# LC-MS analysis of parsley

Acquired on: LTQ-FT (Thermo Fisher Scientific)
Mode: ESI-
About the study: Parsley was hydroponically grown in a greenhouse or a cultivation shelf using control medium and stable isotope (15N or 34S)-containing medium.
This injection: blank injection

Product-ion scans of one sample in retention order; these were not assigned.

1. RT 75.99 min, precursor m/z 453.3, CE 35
Abundant, >50%: 407.3
Low abundance, <10%: 435.0

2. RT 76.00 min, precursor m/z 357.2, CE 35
Abundant, >50%: 339.3
Less abundant, 10-50%: 323.3 / 341.3
Low abundance, <10%: 215.1 / 243.3 / 257.2 / 285.1 / 299.3 / 311.2 / 315.3

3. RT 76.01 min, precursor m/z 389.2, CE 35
Abundant, >50%: 371.3
Less abundant, 10-50%: 372.4 / 373.4
Low abundance, <10%: 205.3 / 247.3 / 261.4 / 275.2 / 289.2 / 343.2 / 345.2

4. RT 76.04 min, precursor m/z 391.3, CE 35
Abundant, >50%: 345.3
Less abundant, 10-50%: 327.4 / 373.3
Low abundance, <10%: 286.9 / 374.2

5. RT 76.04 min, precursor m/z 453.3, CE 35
Abundant, >50%: 407.4

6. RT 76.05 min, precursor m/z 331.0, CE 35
Abundant, >50%: 313.3
Less abundant, 10-50%: 285.1
Low abundance, <10%: 234.9 / 269.3 / 312.4 / 315.3

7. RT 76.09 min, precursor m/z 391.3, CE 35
Abundant, >50%: 345.2
Less abundant, 10-50%: 327.4 / 373.0
Low abundance, <10%: 148.0 / 299.3 / 337.3 / 355.0

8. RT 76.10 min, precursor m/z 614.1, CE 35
Abundant, >50%: 604.7
Less abundant, 10-50%: 353.5 / 359.3 / 499.3 / 517.0 / 528.4 / 539.9 / 555.2 / 558.3 / 567.6 / 568.5 / 570.9 / 578.1 / 580.1 / 584.9 / 594.7 / 595.7 / 612.4

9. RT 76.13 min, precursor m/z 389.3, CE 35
Abundant, >50%: 345.2
Less abundant, 10-50%: 373.3
Low abundance, <10%: 277.2 / 305.1 / 327.4 / 337.3 / 347.5 / 355.5 / 374.6

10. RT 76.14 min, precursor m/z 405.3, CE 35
Abundant, >50%: 389.5
Less abundant, 10-50%: 311.0 / 343.4 / 361.2 / 388.9
Low abundance, <10%: 293.0 / 329.4

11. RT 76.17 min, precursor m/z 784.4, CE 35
Abundant, >50%: 454.3 / 455.3
Less abundant, 10-50%: 749.7
Low abundance, <10%: 676.9 / 748.5 / 767.0 / 767.9 / 771.2 / 776.9

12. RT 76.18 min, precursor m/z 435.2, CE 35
Abundant, >50%: 353.3 / 389.4 / 416.5 / 417.5
Less abundant, 10-50%: 180.7 / 281.2 / 289.0 / 301.3 / 342.6 / 343.2 / 354.7 / 371.0 / 379.9 / 388.1 / 388.8 / 390.5 / 392.2 / 407.6

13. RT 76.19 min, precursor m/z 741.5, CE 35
Abundant, >50%: 505.4 / 506.5
Less abundant, 10-50%: 278.3
Low abundance, <10%: 508.5 / 696.5 / 698.5 / 706.2 / 723.0

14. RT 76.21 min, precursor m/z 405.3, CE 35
Abundant, >50%: 389.3
Less abundant, 10-50%: 311.0 / 343.3 / 361.3
Low abundance, <10%: 329.4

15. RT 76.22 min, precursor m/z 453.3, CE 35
Abundant, >50%: 407.4
Low abundance, <10%: 200.9 / 435.3

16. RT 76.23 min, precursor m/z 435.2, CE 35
Abundant, >50%: 259.2 / 335.3 / 388.9 / 411.9 / 416.8 / 417.5
Less abundant, 10-50%: 172.9 / 275.2 / 277.1 / 340.0 / 348.0 / 361.8 / 367.1 / 371.3 / 390.4 / 391.4 / 408.2 / 429.2

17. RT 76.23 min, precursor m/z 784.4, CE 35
Abundant, >50%: 454.3
Less abundant, 10-50%: 455.2 / 748.9
Low abundance, <10%: 533.2 / 706.2 / 749.7

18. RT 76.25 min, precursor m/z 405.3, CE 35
Abundant, >50%: 359.3
Less abundant, 10-50%: 341.3 / 387.4

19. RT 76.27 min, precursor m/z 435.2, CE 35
Abundant, >50%: 388.9 / 389.9 / 416.9
Less abundant, 10-50%: 173.1 / 293.2 / 315.3 / 322.2 / 334.9 / 353.1 / 356.3 / 361.3 / 367.0 / 387.4 / 390.6 / 391.3 / 398.7 / 417.6 / 418.3

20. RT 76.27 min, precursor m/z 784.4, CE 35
Abundant, >50%: 454.2 / 455.3
Less abundant, 10-50%: 749.6
Low abundance, <10%: 739.3 / 768.8

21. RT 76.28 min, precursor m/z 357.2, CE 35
Abundant, >50%: 339.3
Less abundant, 10-50%: 323.3 / 341.3
Low abundance, <10%: 229.2 / 243.2 / 257.2 / 271.2 / 285.3 / 311.1 / 313.2 / 321.5

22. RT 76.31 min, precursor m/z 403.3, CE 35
Abundant, >50%: 339.4 / 357.1
Less abundant, 10-50%: 359.2 / 385.2
Low abundance, <10%: 152.9 / 266.8 / 318.4 / 367.3

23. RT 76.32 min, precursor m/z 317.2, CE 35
Abundant, >50%: 299.3

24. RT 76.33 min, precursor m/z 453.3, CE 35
Abundant, >50%: 407.4
Low abundance, <10%: 415.3 / 435.2

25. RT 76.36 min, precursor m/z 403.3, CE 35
Abundant, >50%: 339.3 / 357.3
Less abundant, 10-50%: 356.7 / 385.2 / 387.4
Low abundance, <10%: 363.2 / 367.2 / 397.3 / 399.2

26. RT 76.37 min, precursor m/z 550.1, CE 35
Abundant, >50%: 219.9 / 454.3
Less abundant, 10-50%: 503.9 / 514.3
Low abundance, <10%: 201.9 / 505.1 / 532.4 / 540.9

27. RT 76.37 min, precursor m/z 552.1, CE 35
Abundant, >50%: 221.8 / 456.2
Less abundant, 10-50%: 513.9 / 516.3
Low abundance, <10%: 167.0 / 203.9 / 219.9 / 222.6 / 340.6 / 455.0 / 462.4 / 506.5 / 507.3 / 508.3 / 535.3

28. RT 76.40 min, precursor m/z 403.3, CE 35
Abundant, >50%: 339.3 / 357.2
Less abundant, 10-50%: 385.2
Low abundance, <10%: 359.5 / 361.2 / 369.6 / 387.1 / 397.1

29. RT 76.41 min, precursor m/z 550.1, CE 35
Abundant, >50%: 219.9 / 454.3
Less abundant, 10-50%: 201.9 / 514.3 / 532.3
Low abundance, <10%: 503.9 / 512.2 / 523.2 / 531.3

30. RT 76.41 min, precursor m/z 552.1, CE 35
Abundant, >50%: 222.0 / 456.3
Less abundant, 10-50%: 203.9 / 219.9 / 455.5 / 507.1 / 514.3 / 516.4 / 534.3
Low abundance, <10%: 327.3 / 454.6 / 509.2 / 515.6 / 533.3

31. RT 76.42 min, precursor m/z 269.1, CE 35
Abundant, >50%: 251.3
Less abundant, 10-50%: 114.8 / 124.9 / 207.2 / 225.1
Low abundance, <10%: 168.4 / 181.0 / 211.1 / 223.3 / 227.1 / 229.2 / 233.0 / 241.3 / 252.2

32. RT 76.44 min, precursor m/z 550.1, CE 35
Abundant, >50%: 219.9 / 454.3 / 514.2
Less abundant, 10-50%: 201.8 / 504.2
Low abundance, <10%: 236.0 / 512.3 / 532.1

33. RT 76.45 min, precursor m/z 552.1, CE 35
Abundant, >50%: 456.2
Less abundant, 10-50%: 221.9
Low abundance, <10%: 219.7 / 407.3 / 452.6 / 506.0 / 507.2 / 514.2 / 516.2 / 533.4 / 534.3

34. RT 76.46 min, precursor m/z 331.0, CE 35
Abundant, >50%: 313.3
Less abundant, 10-50%: 285.0
Low abundance, <10%: 310.9

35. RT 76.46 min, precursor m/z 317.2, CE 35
Abundant, >50%: 299.3

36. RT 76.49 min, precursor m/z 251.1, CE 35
Abundant, >50%: 251.1
Low abundance, <10%: 169.1 / 174.2 / 179.2 / 197.0 / 203.3 / 205.1 / 206.2 / 207.1 / 208.0 / 209.0 / 215.0 / 221.0 / 222.1 / 223.1 / 232.1 / 233.1

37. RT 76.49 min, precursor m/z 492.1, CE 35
Abundant, >50%: 456.3
Less abundant, 10-50%: 454.3 / 455.4
Low abundance, <10%: 445.4

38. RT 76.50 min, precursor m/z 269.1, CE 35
Abundant, >50%: 251.1
Less abundant, 10-50%: 183.3 / 185.0 / 207.3 / 223.4 / 224.9 / 225.5 / 253.4
Low abundance, <10%: 99.0 / 156.1 / 167.4 / 195.2 / 197.4 / 201.3 / 204.6 / 212.9 / 241.2 / 242.2

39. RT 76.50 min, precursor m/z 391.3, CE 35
Abundant, >50%: 345.2
Less abundant, 10-50%: 327.5 / 373.2
Low abundance, <10%: 316.9 / 337.1 / 347.0 / 374.3

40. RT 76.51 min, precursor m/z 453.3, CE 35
Abundant, >50%: 407.4
Low abundance, <10%: 434.8 / 435.5

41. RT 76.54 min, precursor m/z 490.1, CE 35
Abundant, >50%: 454.2

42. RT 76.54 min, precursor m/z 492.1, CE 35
Abundant, >50%: 456.3
Less abundant, 10-50%: 445.5 / 454.3 / 455.3
Low abundance, <10%: 474.3

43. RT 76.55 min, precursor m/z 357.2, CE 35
Abundant, >50%: 339.3
Less abundant, 10-50%: 323.3 / 341.3
Low abundance, <10%: 257.3 / 299.3

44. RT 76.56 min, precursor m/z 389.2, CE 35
Abundant, >50%: 345.2
Less abundant, 10-50%: 327.3 / 373.2
Low abundance, <10%: 299.2 / 347.0 / 374.7

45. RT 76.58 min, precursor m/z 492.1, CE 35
Abundant, >50%: 456.3
Less abundant, 10-50%: 445.3 / 454.2 / 455.3

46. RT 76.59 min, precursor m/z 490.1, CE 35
Abundant, >50%: 454.2

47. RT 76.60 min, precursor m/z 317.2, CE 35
Abundant, >50%: 299.3

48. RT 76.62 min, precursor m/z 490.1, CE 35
Abundant, >50%: 454.2
Low abundance, <10%: 443.4

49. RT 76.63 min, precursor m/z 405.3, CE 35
Abundant, >50%: 389.3
Less abundant, 10-50%: 310.9 / 343.3 / 361.1
Low abundance, <10%: 293.1 / 329.4

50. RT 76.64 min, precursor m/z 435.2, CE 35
Abundant, >50%: 389.5 / 416.9 / 417.5
Less abundant, 10-50%: 167.0 / 263.0 / 279.2 / 294.6 / 329.4 / 334.0 / 371.2 / 373.2 / 388.5 / 390.8 / 391.5 / 399.3 / 433.1
Low abundance, <10%: 133.9 / 357.1

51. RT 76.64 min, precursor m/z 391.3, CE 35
Abundant, >50%: 345.3
Less abundant, 10-50%: 327.2 / 337.2 / 373.3
Low abundance, <10%: 305.1 / 355.2 / 356.2

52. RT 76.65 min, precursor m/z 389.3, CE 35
Abundant, >50%: 371.3
Less abundant, 10-50%: 275.4 / 289.4 / 303.3 / 343.3 / 372.4
Low abundance, <10%: 238.9 / 247.1 / 261.2 / 293.0 / 325.3 / 373.2

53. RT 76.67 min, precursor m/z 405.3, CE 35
Abundant, >50%: 389.4
Less abundant, 10-50%: 311.0 / 343.4 / 361.2
Low abundance, <10%: 329.4

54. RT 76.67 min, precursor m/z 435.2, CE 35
Abundant, >50%: 388.9 / 399.4 / 417.3
Less abundant, 10-50%: 213.2 / 320.9 / 335.3 / 343.3 / 361.4 / 367.3 / 369.0 / 371.3 / 373.3 / 379.8 / 386.9 / 391.5 / 397.4 / 402.3 / 418.3

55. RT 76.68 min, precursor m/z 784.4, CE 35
Abundant, >50%: 454.3 / 455.3
Less abundant, 10-50%: 749.7
Low abundance, <10%: 440.0 / 739.2 / 745.1 / 748.5 / 777.6

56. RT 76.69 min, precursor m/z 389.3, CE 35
Abundant, >50%: 371.3
Less abundant, 10-50%: 343.1 / 372.5
Low abundance, <10%: 219.2 / 233.0 / 247.2 / 261.2 / 275.1 / 289.3 / 303.4 / 373.4

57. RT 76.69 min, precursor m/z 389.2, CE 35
Abundant, >50%: 371.3
Less abundant, 10-50%: 275.2 / 372.3
Low abundance, <10%: 247.0 / 289.2 / 303.2 / 329.5 / 343.2 / 373.4

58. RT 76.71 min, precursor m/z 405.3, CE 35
Abundant, >50%: 359.2
Less abundant, 10-50%: 341.2 / 387.3

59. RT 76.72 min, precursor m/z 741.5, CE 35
Abundant, >50%: 505.3 / 506.4
Less abundant, 10-50%: 277.3
Low abundance, <10%: 278.4 / 696.5

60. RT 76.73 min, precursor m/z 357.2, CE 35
Abundant, >50%: 339.3
Less abundant, 10-50%: 341.3
Low abundance, <10%: 185.1 / 271.3 / 321.4 / 323.4
